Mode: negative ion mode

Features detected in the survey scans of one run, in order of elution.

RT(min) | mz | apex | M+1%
5.61 | 183.015 | 1.6e1 | -
5.62 | 464.081 | 1.9e1 | -
5.62 | 547.276 | 1.5e1 | -
5.64 | 523.353 | 6.8e1 | 37
5.64 | 168.838 | 1.6e1 | -
5.65 | 225.112 | 6.5e1 | -
5.67 | 638.157 | 2.2e1 | -
5.67 | 133.013 | 1.6e1 | -
5.67 | 583.223 | 1.5e1 | -
5.68 | 170.835 | 3.3e1 | -
5.68 | 181.122 | 2.5e1 | -
5.68 | 711.222 | 1.4e1 | -
5.69 | 593.164 | 6.4e1 | -
5.69 | 821.304 | 1.6e1 | -
5.70 | 767.371 | 1.8e1 | -
5.71 | 521.334 | 8.6e1 | -
5.71 | 543.172 | 5.8e1 | 42
5.71 | 117.928 | 1.5e1 | -
5.72 | 601.269 | 3.9e1 | -
5.72 | 372.045 | 2.1e1 | -
5.72 | 619.311 | 2.1e1 | -
5.72 | 775.314 | 4.8e1 | -
5.72 | 137.011 | 3.5e1 | -
5.72 | 825.313 | 1.5e1 | -
5.73 | 603.285 | 7.4e1 | -
5.73 | 647.272 | 5.7e1 | -
5.73 | 1237.262 | 5.1e1 | -
5.73 | 613.153 | 4.6e1 | -
5.73 | 587.167 | 3.3e1 | -
5.73 | 575.131 | 3.0e1 | -
5.73 | 683.057 | 2.0e1 | -
5.73 | 723.380 | 2.0e1 | -
5.73 | 680.066 | 1.9e1 | -
5.73 | 599.222 | 1.4e1 | -
5.74 | 699.084 | 3.8e1 | -
5.74 | 385.136 | 3.5e1 | -
5.74 | 115.920 | 1.5e1 | -
5.75 | 690.079 | 5.3e1 | -
5.75 | 205.054 | 2.6e1 | -
5.75 | 701.085 | 2.5e1 | -
